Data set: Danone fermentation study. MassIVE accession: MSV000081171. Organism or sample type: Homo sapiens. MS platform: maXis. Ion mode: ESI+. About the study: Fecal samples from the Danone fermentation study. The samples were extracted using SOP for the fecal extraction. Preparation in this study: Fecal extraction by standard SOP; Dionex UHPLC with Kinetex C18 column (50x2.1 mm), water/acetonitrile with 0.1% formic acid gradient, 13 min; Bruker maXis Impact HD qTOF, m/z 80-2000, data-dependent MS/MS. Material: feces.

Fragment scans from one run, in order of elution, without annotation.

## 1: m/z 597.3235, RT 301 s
{"ms2": [[184.103, 148], [189.114, 202], [209.080, 131], [211.092, 115], [227.127, 233], [315.186, 112], [362.194, 109], [378.214, 112], [409.218, 1114], [410.227, 279], [414.306, 112], [437.214, 569], [445.225, 296], [464.239, 145], [594.414, 164], [595.346, 766], [595.428, 134], [597.326, 9999]]}

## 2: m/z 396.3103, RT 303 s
{"ms2": [[97.099, 897], [130.974, 980], [133.098, 1232], [135.118, 1316], [149.133, 1372], [155.072, 1289], [165.118, 980], [173.084, 980], [231.148, 1064], [236.236, 9999], [237.237, 3977], [296.151, 1092], [300.281, 980], [335.149, 924], [356.287, 1204], [359.231, 1036], [361.171, 924], [378.296, 1960]]}

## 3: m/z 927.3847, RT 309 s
{"ms2": [[167.085, 587], [305.188, 864], [323.195, 535], [365.207, 671], [426.241, 606], [426.267, 632], [627.272, 651], [677.977, 509], [687.296, 619], [747.329, 651], [790.990, 522], [807.356, 928], [808.335, 516], [867.363, 1489], [868.365, 986], [923.012, 5087], [924.020, 1734], [927.387, 9999]]}

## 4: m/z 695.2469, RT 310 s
{"ms2": [[123.043, 260], [273.176, 333], [321.112, 245], [335.218, 932], [337.104, 2427], [338.107, 547], [379.244, 245], [381.053, 250], [381.130, 9999], [382.134, 1817], [383.141, 578], [393.205, 260], [396.165, 234], [579.758, 281], [693.325, 271], [693.366, 333], [693.425, 344], [693.470, 401]]}

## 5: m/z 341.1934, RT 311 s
{"ms2": [[97.098, 312], [105.029, 517], [149.058, 468], [157.069, 312], [163.075, 9999], [183.032, 331], [183.087, 312], [195.140, 302], [239.142, 390], [267.828, 302], [308.171, 292], [321.288, 497], [325.231, 438], [339.089, 458], [339.120, 546], [339.171, 643], [339.250, 818], [341.190, 6576]]}

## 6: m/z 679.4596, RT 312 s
{"ms2": [[163.076, 574], [167.075, 230], [217.887, 208], [318.304, 629], [335.193, 208], [335.219, 590], [337.105, 4416], [338.108, 1197], [363.115, 1099], [364.124, 492], [365.136, 7939], [365.657, 257], [366.140, 1394], [368.151, 224], [381.128, 328], [676.423, 246], [677.435, 787], [679.461, 9999]]}

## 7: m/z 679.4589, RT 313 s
{"ms2": [[190.246, 345], [299.265, 460], [318.293, 376], [319.307, 430], [335.209, 583], [337.104, 5371], [338.112, 1289], [339.082, 307], [363.121, 706], [364.121, 368], [365.133, 9999], [366.140, 2103], [367.178, 353], [367.203, 522], [676.431, 322], [677.318, 353], [677.403, 660], [679.461, 8881]]}

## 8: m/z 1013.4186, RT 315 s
{"ms2": [[221.132, 487], [311.131, 1545], [369.198, 493], [451.035, 571], [451.246, 541], [469.044, 1207], [470.049, 666], [619.223, 6347], [620.224, 1736], [621.234, 654], [637.239, 803], [703.415, 809], [833.349, 565], [893.389, 618], [953.398, 1391], [954.387, 696], [1011.511, 993], [1013.422, 9999]]}

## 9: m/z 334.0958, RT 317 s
{"ms2": [[105.032, 948], [149.059, 9999], [150.062, 1394], [151.065, 163], [197.012, 166], [215.022, 209], [334.097, 1251]]}

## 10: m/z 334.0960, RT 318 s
{"ms2": [[105.032, 1267], [106.036, 103], [149.059, 9999], [150.062, 1307], [151.065, 138], [179.001, 173], [197.012, 414], [215.022, 336], [285.066, 126], [334.097, 2422]]}

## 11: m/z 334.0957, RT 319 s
{"ms2": [[77.037, 104], [105.032, 1345], [106.036, 123], [149.059, 9999], [150.062, 1295], [151.064, 152], [179.000, 266], [197.012, 348], [215.023, 321], [285.063, 108], [334.096, 2800]]}

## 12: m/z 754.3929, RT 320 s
{"ms2": [[149.059, 379], [155.009, 127], [216.062, 336], [268.263, 425], [299.258, 6235], [300.260, 970], [301.264, 136], [337.104, 284], [379.225, 442], [422.265, 972], [423.268, 209], [440.276, 9999], [441.209, 646], [441.281, 2199], [442.204, 119], [442.282, 270]]}

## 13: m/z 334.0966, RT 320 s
{"ms2": [[105.033, 1266], [106.036, 114], [149.059, 9999], [150.062, 1260], [160.990, 132], [179.000, 202], [197.012, 226], [215.021, 303], [267.056, 102], [285.065, 156], [334.096, 2267]]}

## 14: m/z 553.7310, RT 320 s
{"ms2": [[136.933, 1795], [149.059, 3786], [172.952, 922], [190.964, 1003], [192.956, 971], [210.967, 1003], [242.285, 9999], [243.117, 793], [334.099, 3154], [338.108, 825], [366.146, 954], [395.130, 728], [396.674, 9189], [397.172, 4870], [397.681, 2427], [453.190, 777], [507.070, 1278], [525.090, 987]]}

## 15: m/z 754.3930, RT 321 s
{"ms2": [[149.058, 333], [155.010, 197], [216.061, 307], [268.263, 474], [269.267, 102], [299.258, 5580], [300.261, 898], [337.103, 231], [379.225, 423], [422.266, 784], [423.271, 248], [440.277, 9999], [441.211, 541], [441.281, 1743], [442.217, 109], [442.285, 362]]}

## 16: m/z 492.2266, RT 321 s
{"ms2": [[105.033, 825], [149.059, 2051], [150.062, 150], [160.989, 317], [179.001, 504], [197.012, 763], [215.022, 521], [267.052, 108], [285.061, 204], [334.096, 9999], [335.098, 1092], [335.168, 211], [336.095, 351], [345.065, 112], [371.082, 394], [389.092, 383], [475.108, 813], [476.115, 283]]}

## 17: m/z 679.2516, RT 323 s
{"ms2": [[149.057, 115], [337.104, 5761], [338.109, 875], [363.116, 255], [363.177, 122], [363.236, 111], [364.129, 155], [365.136, 9999], [366.141, 2252], [367.142, 273], [368.246, 106], [461.712, 113], [677.370, 182], [677.444, 482]]}

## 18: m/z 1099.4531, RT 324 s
{"ms2": [[167.089, 361], [219.118, 522], [418.247, 541], [619.279, 445], [679.301, 515], [679.320, 554], [680.320, 464], [739.332, 419], [859.373, 676], [860.380, 586], [919.393, 419], [920.391, 670], [979.413, 734], [980.424, 676], [1039.431, 1521], [1040.441, 960], [1095.505, 393], [1099.456, 9999]]}

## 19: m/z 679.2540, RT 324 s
{"ms2": [[216.097, 120], [251.129, 141], [337.034, 143], [337.104, 4433], [338.108, 1198], [339.109, 211], [359.186, 108], [363.133, 167], [364.120, 117], [365.135, 9999], [365.227, 237], [366.137, 1982], [367.140, 199], [411.237, 170], [440.278, 184], [676.483, 114], [677.368, 141], [677.448, 413]]}

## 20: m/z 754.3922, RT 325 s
{"ms2": [[142.031, 191], [173.019, 155], [216.063, 147], [225.219, 147], [268.262, 272], [269.263, 145], [299.258, 5595], [300.263, 1256], [301.263, 163], [379.227, 501], [411.230, 137], [422.266, 1027], [440.185, 246], [440.277, 9999], [441.219, 264], [441.278, 2145], [442.283, 264], [751.471, 199]]}

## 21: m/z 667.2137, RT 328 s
{"ms2": [[233.077, 542], [337.054, 246], [337.103, 9999], [337.207, 370], [338.105, 2160], [339.111, 272], [339.252, 1271], [340.265, 206], [351.213, 151], [353.097, 1302], [354.095, 244], [355.216, 889], [371.214, 170], [373.226, 1777], [374.230, 270], [391.237, 466], [664.343, 174], [665.453, 229]]}

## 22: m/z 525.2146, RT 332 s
{"ms2": [[149.023, 330], [149.054, 438], [157.085, 948], [191.058, 301], [253.143, 459], [261.108, 459], [269.078, 395], [305.096, 546], [308.169, 316], [323.218, 366], [368.224, 373], [391.225, 316], [403.170, 718], [409.130, 790], [509.336, 316], [523.285, 431], [523.367, 330], [525.209, 9999]]}

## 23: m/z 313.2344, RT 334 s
{"ms2": [[81.064, 146], [93.062, 119], [97.066, 128], [105.034, 492], [121.101, 149], [123.117, 116], [149.059, 9999], [150.064, 379], [211.134, 161], [247.208, 143], [249.073, 161], [253.144, 200], [275.193, 164], [278.172, 128], [279.237, 137], [293.213, 615], [294.213, 271], [313.235, 6181]]}

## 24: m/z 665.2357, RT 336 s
{"ms2": [[277.212, 131], [335.122, 231], [337.104, 8012], [338.108, 1765], [339.109, 196], [351.120, 9999], [352.122, 2320], [353.126, 278], [354.131, 135], [662.361, 102], [663.334, 145], [663.432, 172]]}

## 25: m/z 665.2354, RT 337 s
{"ms2": [[335.125, 153], [337.104, 6977], [338.108, 1456], [339.113, 175], [351.121, 9999], [352.124, 2131], [353.133, 292], [663.409, 114], [663.437, 142]]}

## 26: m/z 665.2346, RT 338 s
{"ms2": [[133.084, 130], [149.056, 121], [168.106, 119], [221.135, 141], [335.135, 269], [337.104, 7197], [338.108, 1349], [339.107, 135], [351.033, 119], [351.120, 9999], [352.123, 1870], [353.127, 251], [663.429, 417]]}

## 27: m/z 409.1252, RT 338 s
{"ms2": [[95.048, 573], [109.103, 523], [125.093, 506], [143.069, 489], [168.106, 489], [174.129, 557], [227.137, 557], [246.994, 489], [257.043, 826], [264.082, 658], [279.199, 489], [301.255, 506], [316.164, 539], [325.172, 539], [333.238, 590], [360.166, 523], [390.136, 539], [409.125, 9999]]}

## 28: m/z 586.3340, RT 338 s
{"ms2": [[122.056, 1048], [140.069, 1005], [149.061, 1535], [158.079, 4047], [176.088, 3559], [189.114, 886], [220.036, 1271], [261.118, 1226], [313.273, 9408], [314.273, 1462], [337.101, 1078], [351.119, 1388], [514.293, 1728], [532.302, 6972], [533.311, 1876], [550.325, 1359], [569.333, 724], [586.335, 9999]]}

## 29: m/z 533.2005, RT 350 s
{"ms2": [[105.032, 1576], [106.036, 142], [160.989, 213], [163.075, 1688], [164.077, 112], [179.000, 252], [197.012, 345], [215.024, 395], [362.127, 9999], [363.129, 1318], [364.125, 292], [399.109, 276], [400.111, 130], [503.138, 1970], [504.141, 583], [505.143, 139], [521.145, 115], [531.360, 125]]}

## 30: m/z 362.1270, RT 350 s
{"ms2": [[105.033, 2448], [106.036, 111], [163.074, 9999], [164.079, 1544], [197.012, 115], [362.128, 1136]]}

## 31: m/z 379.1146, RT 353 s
{"ms2": [[93.070, 235], [95.052, 212], [102.054, 474], [105.033, 3459], [106.035, 313], [107.087, 207], [121.098, 327], [143.092, 175], [160.083, 189], [163.074, 9789], [164.079, 474], [164.213, 193], [171.120, 350], [231.168, 161], [301.253, 736], [319.267, 244], [377.313, 170], [379.116, 9999]]}

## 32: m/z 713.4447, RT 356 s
{"ms2": [[101.058, 125], [163.076, 293], [199.093, 103], [233.191, 110], [365.135, 1052], [366.140, 2301], [367.092, 106], [367.143, 2298], [368.144, 1026], [369.191, 115], [371.177, 119], [413.163, 150], [419.274, 161], [479.243, 183], [642.346, 119], [709.496, 103], [710.499, 191], [713.445, 9999]]}

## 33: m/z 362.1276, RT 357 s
{"ms2": [[105.032, 2214], [106.035, 163], [163.075, 9999], [164.078, 1533], [165.081, 141], [197.012, 228], [215.022, 163], [301.111, 307], [362.128, 1225]]}

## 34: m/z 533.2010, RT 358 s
{"ms2": [[105.032, 1172], [149.059, 241], [160.991, 215], [163.074, 1968], [164.078, 171], [179.002, 284], [197.011, 487], [215.022, 377], [301.111, 443], [362.128, 9999], [363.130, 1209], [364.125, 207], [381.102, 238], [399.111, 763], [400.114, 206], [503.138, 1335], [504.142, 396], [521.147, 536]]}

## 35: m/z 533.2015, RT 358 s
{"ms2": [[105.032, 1399], [149.060, 239], [160.991, 196], [163.075, 2147], [164.078, 183], [179.001, 296], [197.012, 409], [215.022, 357], [301.109, 471], [362.128, 9999], [363.130, 1204], [364.125, 258], [381.100, 252], [399.112, 870], [400.117, 247], [503.137, 1427], [504.139, 413], [521.149, 527]]}

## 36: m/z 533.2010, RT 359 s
{"ms2": [[105.032, 1261], [149.059, 348], [160.991, 195], [163.074, 2081], [164.078, 214], [179.001, 276], [197.012, 363], [215.023, 317], [301.110, 349], [362.128, 9999], [363.131, 1062], [364.128, 191], [381.101, 260], [399.111, 804], [400.117, 156], [503.138, 1171], [504.139, 378], [521.148, 398]]}

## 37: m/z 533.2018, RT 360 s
{"ms2": [[105.032, 934], [149.058, 463], [160.992, 143], [163.075, 1788], [164.077, 186], [179.001, 165], [197.013, 376], [215.022, 376], [301.110, 336], [351.142, 140], [362.128, 9999], [363.131, 1043], [364.126, 223], [381.099, 179], [399.110, 557], [503.138, 1107], [504.140, 282], [521.145, 255]]}

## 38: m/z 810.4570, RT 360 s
{"ms2": [[163.072, 854], [292.300, 1199], [293.306, 439], [296.294, 554], [310.308, 1152], [327.288, 7372], [328.296, 1373], [407.255, 388], [450.296, 1393], [464.312, 4550], [465.315, 2284], [466.326, 2243], [468.212, 396], [468.308, 9999], [469.310, 2279], [470.319, 463], [552.533, 1460], [553.544, 609]]}

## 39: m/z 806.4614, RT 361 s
{"ms2": [[155.010, 252], [163.074, 518], [173.021, 232], [292.299, 2903], [293.305, 737], [310.278, 129], [310.310, 890], [311.315, 267], [327.287, 529], [328.297, 122], [390.278, 365], [446.303, 471], [447.314, 166], [464.313, 9999], [465.316, 2483], [466.322, 575], [467.323, 206], [468.307, 755]]}

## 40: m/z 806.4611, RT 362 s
{"ms2": [[155.011, 232], [163.075, 336], [173.020, 154], [198.054, 143], [292.299, 2627], [293.303, 752], [310.310, 1092], [311.315, 197], [327.289, 183], [390.282, 363], [446.304, 517], [447.312, 223], [464.314, 9999], [465.318, 2619], [466.322, 409], [468.307, 222]]}

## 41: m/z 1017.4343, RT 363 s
{"ms2": [[163.077, 388], [365.137, 729], [375.044, 614], [479.065, 318], [497.078, 884], [553.253, 401], [554.258, 391], [675.288, 9999], [676.290, 4421], [677.289, 1321], [679.352, 496], [693.306, 506], [1013.603, 1855], [1014.098, 2065], [1014.610, 1279], [1015.117, 461], [1015.614, 353], [1017.433, 1136]]}

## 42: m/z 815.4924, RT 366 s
{"ms2": [[85.099, 214], [87.042, 231], [89.058, 743], [131.069, 227], [133.085, 781], [177.111, 692], [221.139, 537], [247.203, 525], [265.165, 242], [291.230, 418], [407.204, 291], [552.531, 295], [772.431, 243], [811.535, 234], [812.478, 326], [813.011, 4743], [813.510, 4140], [815.488, 9999]]}

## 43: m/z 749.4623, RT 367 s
{"ms2": [[85.099, 533], [87.042, 719], [89.058, 2526], [121.063, 893], [133.085, 3424], [177.111, 2038], [221.138, 1624], [243.152, 586], [247.204, 1455], [265.163, 637], [291.230, 1423], [407.202, 558], [738.461, 522], [738.963, 612], [739.459, 561], [746.440, 541], [746.972, 9999], [747.474, 7823]]}

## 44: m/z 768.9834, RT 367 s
{"ms2": [[87.043, 798], [89.058, 2583], [121.063, 1091], [131.069, 541], [133.085, 3471], [144.077, 572], [165.091, 615], [177.111, 2197], [221.137, 1117], [247.204, 1572], [265.165, 806], [291.230, 1396], [451.227, 765], [760.470, 731], [760.972, 562], [766.505, 2920], [767.008, 2009], [768.985, 9999]]}

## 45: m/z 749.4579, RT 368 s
{"ms2": [[87.043, 257], [89.058, 908], [133.085, 1238], [175.096, 269], [177.112, 793], [199.124, 228], [221.138, 498], [243.153, 260], [247.205, 415], [265.164, 356], [291.232, 483], [359.293, 295], [738.465, 317], [738.957, 355], [746.443, 235], [746.970, 4948], [747.473, 4030], [749.450, 9999]]}

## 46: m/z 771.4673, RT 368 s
{"ms2": [[87.043, 202], [89.058, 851], [131.070, 203], [133.085, 1135], [144.077, 198], [177.112, 354], [221.137, 324], [247.205, 326], [265.164, 294], [291.232, 335], [407.203, 230], [451.230, 233], [760.473, 266], [760.975, 237], [768.460, 321], [768.984, 4140], [769.486, 3664], [771.462, 9999]]}

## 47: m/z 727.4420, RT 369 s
{"ms2": [[85.100, 206], [87.043, 212], [89.058, 752], [131.068, 199], [133.085, 1102], [177.111, 830], [199.126, 281], [221.138, 449], [243.152, 262], [247.206, 320], [265.165, 305], [291.232, 394], [716.445, 478], [716.947, 321], [724.427, 336], [724.959, 5200], [725.462, 3894], [727.437, 9999]]}

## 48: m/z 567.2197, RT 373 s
{"ms2": [[85.100, 164], [89.059, 282], [121.063, 250], [133.085, 505], [144.078, 216], [177.111, 300], [188.104, 178], [210.118, 241], [247.203, 262], [291.233, 248], [347.109, 509], [445.183, 591], [496.803, 186], [499.284, 217], [559.878, 360], [562.353, 329], [562.853, 231], [567.221, 9999]]}

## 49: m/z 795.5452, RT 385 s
{"ms2": [[85.097, 70], [89.058, 52], [133.086, 52], [155.009, 51], [458.387, 51], [477.249, 61], [569.322, 51], [613.342, 58], [791.589, 471], [792.491, 59], [792.538, 70], [792.602, 216], [793.451, 106], [793.526, 318], [795.546, 9999]]}

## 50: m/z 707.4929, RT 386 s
{"ms2": [[89.059, 84], [133.087, 103], [177.114, 58], [365.135, 632], [366.136, 124], [703.540, 172], [704.540, 210], [705.476, 337], [705.548, 80], [707.492, 9999]]}

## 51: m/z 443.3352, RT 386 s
{"ms2": [[85.097, 81], [95.085, 70], [123.119, 78], [143.067, 67], [163.073, 80], [165.090, 280], [177.112, 74], [187.154, 69], [232.133, 72], [233.081, 92], [279.200, 64], [315.181, 78], [387.154, 99], [423.367, 92], [427.358, 70], [438.080, 67], [441.319, 1297], [443.334, 9999]]}

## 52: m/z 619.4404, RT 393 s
{"ms2": [[321.240, 7187], [322.244, 1440], [323.245, 150], [616.490, 129], [619.440, 9999]]}

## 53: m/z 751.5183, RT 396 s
{"ms2": [[133.085, 69], [747.569, 133], [748.571, 171], [751.518, 9999]]}

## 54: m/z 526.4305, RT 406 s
{"ms2": [[85.100, 588], [89.058, 3342], [97.101, 233], [99.115, 245], [133.084, 3122], [177.112, 1462], [183.210, 434], [221.137, 511], [265.167, 234], [271.262, 801], [272.265, 265], [315.288, 717], [327.201, 2079], [328.202, 308], [509.404, 9999], [510.406, 3342], [511.409, 377], [526.432, 9193]]}

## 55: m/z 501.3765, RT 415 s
{"ms2": [[124.080, 101], [130.094, 94], [141.166, 88], [166.126, 104], [172.063, 107], [173.128, 135], [188.095, 107], [234.211, 101], [285.184, 104], [329.249, 104], [445.282, 138], [460.399, 91], [485.353, 116], [498.277, 161], [498.358, 161], [499.296, 252], [499.373, 2408], [501.377, 9999]]}

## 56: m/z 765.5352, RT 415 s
{"ms2": [[78.022, 153], [133.085, 159], [177.122, 130], [179.124, 140], [279.239, 156], [337.067, 127], [337.104, 1590], [338.108, 334], [342.198, 188], [393.261, 445], [394.265, 162], [449.251, 995], [450.258, 210], [453.303, 124], [464.278, 277], [746.468, 137], [761.593, 245], [765.534, 9999]]}

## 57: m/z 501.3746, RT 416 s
{"ms2": [[89.063, 117], [115.077, 94], [117.089, 107], [121.061, 81], [148.085, 81], [175.129, 175], [203.073, 115], [225.189, 112], [243.142, 83], [265.151, 89], [266.170, 91], [274.114, 91], [293.233, 89], [328.217, 83], [355.283, 83], [485.362, 128], [499.372, 1077], [501.376, 9999]]}

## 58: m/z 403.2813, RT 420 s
{"ms2": [[93.068, 295], [111.117, 264], [124.070, 274], [125.094, 264], [149.110, 253], [163.076, 654], [201.168, 264], [213.214, 411], [257.218, 306], [271.120, 264], [274.226, 274], [312.297, 253], [335.228, 295], [365.323, 506], [401.162, 306], [401.238, 548], [401.285, 665], [403.281, 9999]]}

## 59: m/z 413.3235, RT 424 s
{"ms2": [[81.068, 101], [93.068, 83], [95.082, 120], [97.099, 83], [121.098, 132], [133.099, 104], [149.057, 116], [149.097, 81], [151.077, 104], [161.094, 93], [171.099, 108], [217.190, 106], [255.213, 85], [275.273, 118], [276.296, 69], [411.308, 205], [411.361, 1411], [413.324, 9999]]}

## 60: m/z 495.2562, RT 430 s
{"ms2": [[101.057, 301], [155.010, 464], [209.126, 152], [223.039, 156], [229.046, 239], [251.042, 256], [283.175, 287], [309.185, 183], [322.346, 449], [363.174, 156], [383.131, 232], [411.375, 162], [439.191, 536], [440.182, 253], [476.298, 170], [479.393, 464], [493.324, 1000], [495.256, 9999]]}

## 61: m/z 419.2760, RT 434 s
{"ms2": [[132.101, 215], [157.096, 223], [178.048, 199], [181.119, 207], [199.000, 231], [209.159, 286], [251.050, 246], [277.250, 207], [323.233, 246], [338.287, 278], [356.212, 231], [359.261, 358], [375.329, 254], [383.336, 262], [401.246, 326], [416.332, 223], [417.298, 3069], [419.275, 9999]]}

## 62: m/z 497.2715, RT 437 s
{"ms2": [[89.058, 532], [99.114, 261], [167.072, 281], [227.126, 356], [277.210, 241], [345.245, 251], [365.187, 261], [385.142, 712], [441.211, 2408], [442.206, 281], [479.389, 512], [494.337, 206], [494.568, 2313], [495.255, 743], [495.322, 782], [495.357, 692], [495.570, 1159], [497.272, 9999]]}

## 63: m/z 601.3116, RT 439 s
{"ms2": [[177.028, 77], [179.068, 363], [259.034, 422], [315.096, 1258], [316.101, 156], [409.262, 237], [409.761, 121], [410.260, 88], [443.181, 98], [471.175, 337], [499.243, 392], [500.250, 74], [501.258, 156], [527.238, 537], [528.243, 143], [545.249, 530], [546.250, 156], [601.312, 9999]]}

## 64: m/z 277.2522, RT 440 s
{"ms2": [[79.052, 279], [81.032, 133], [83.046, 213], [93.068, 199], [95.048, 3737], [95.083, 186], [96.048, 226], [109.067, 133], [111.078, 173], [136.115, 153], [166.136, 120], [181.158, 166], [183.032, 106], [221.187, 153], [232.165, 252], [239.126, 166], [247.812, 159], [277.253, 9999]]}

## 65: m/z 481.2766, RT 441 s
{"ms2": [[90.120, 149], [119.088, 149], [121.099, 141], [149.097, 149], [173.130, 176], [175.154, 153], [185.079, 133], [187.135, 149], [192.140, 153], [232.084, 133], [285.261, 125], [303.267, 247], [304.288, 176], [395.291, 141], [402.260, 141], [443.361, 231], [479.336, 262], [481.278, 9999]]}

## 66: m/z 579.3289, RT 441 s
{"ms2": [[134.983, 920], [145.004, 1206], [152.993, 1291], [162.979, 1213], [180.989, 4914], [188.994, 1935], [216.989, 2250], [219.005, 973], [235.000, 5761], [237.052, 1174], [244.984, 2215], [262.995, 9999], [319.058, 1332], [375.118, 977], [449.192, 4504], [505.256, 3354], [523.268, 1821], [579.330, 5673]]}

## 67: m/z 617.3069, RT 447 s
{"ms2": [[179.069, 172], [259.034, 433], [260.036, 146], [269.135, 585], [275.030, 184], [315.096, 1055], [331.092, 212], [333.105, 298], [389.174, 419], [401.296, 338], [561.244, 189], [599.433, 402], [613.408, 241], [613.916, 413], [614.425, 502], [615.365, 181], [615.433, 427], [617.306, 9999]]}

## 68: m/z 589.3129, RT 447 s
{"ms2": [[87.040, 887], [108.084, 1067], [117.093, 1642], [137.107, 1265], [175.132, 5009], [233.170, 2250], [291.232, 903], [310.318, 920], [379.207, 1232], [397.215, 1248], [419.230, 1018], [503.379, 952], [533.260, 936], [586.347, 903], [586.857, 870], [587.390, 1626], [587.432, 1362], [589.313, 9999]]}

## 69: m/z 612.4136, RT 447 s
{"ms2": [[81.066, 419], [117.017, 412], [117.090, 866], [155.069, 447], [157.105, 376], [167.063, 554], [180.987, 468], [215.144, 702], [233.078, 518], [233.175, 482], [315.099, 923], [521.251, 362], [601.415, 383], [609.335, 603], [609.376, 788], [609.410, 653], [610.453, 490], [612.416, 9999]]}

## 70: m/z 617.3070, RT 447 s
{"ms2": [[85.102, 306], [179.067, 280], [213.034, 349], [259.031, 703], [261.113, 362], [269.133, 272], [275.027, 323], [315.095, 1104], [331.095, 712], [561.240, 272], [599.422, 323], [613.401, 276], [613.924, 600], [614.416, 449], [614.448, 475], [615.394, 341], [615.431, 742], [617.304, 9999]]}

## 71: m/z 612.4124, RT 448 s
{"ms2": [[117.089, 1450], [118.092, 474], [163.052, 531], [175.134, 995], [180.989, 540], [186.128, 986], [215.138, 701], [244.170, 1147], [269.134, 749], [315.101, 768], [517.318, 483], [543.238, 502], [609.336, 569], [609.383, 730], [610.355, 607], [610.413, 635], [610.464, 597], [612.413, 9999]]}

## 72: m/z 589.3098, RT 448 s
{"ms2": [[87.041, 2229], [117.090, 4628], [135.119, 1315], [137.111, 1914], [166.126, 2057], [175.134, 7255], [178.124, 1371], [209.057, 5200], [233.177, 2800], [377.243, 1371], [586.360, 5200], [586.414, 2428], [586.466, 1658], [586.851, 3227], [587.345, 4343], [587.398, 3286], [587.434, 1800], [589.311, 9999]]}

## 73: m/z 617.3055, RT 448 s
{"ms2": [[149.059, 222], [179.066, 228], [259.036, 231], [269.134, 351], [315.099, 674], [331.093, 330], [389.155, 294], [515.243, 207], [517.252, 225], [561.246, 207], [599.424, 471], [613.401, 276], [613.925, 213], [614.424, 321], [614.449, 372], [615.332, 228], [615.433, 585], [617.305, 9999]]}

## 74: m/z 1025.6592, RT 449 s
{"ms2": [[87.043, 1000], [309.289, 727], [495.294, 654], [549.252, 600], [551.329, 982], [586.381, 600], [636.622, 654], [644.384, 709], [823.038, 945], [923.618, 782], [979.645, 964], [980.648, 637], [1021.639, 745], [1021.708, 2054], [1022.617, 909], [1023.623, 1036], [1024.155, 618], [1025.662, 9999]]}
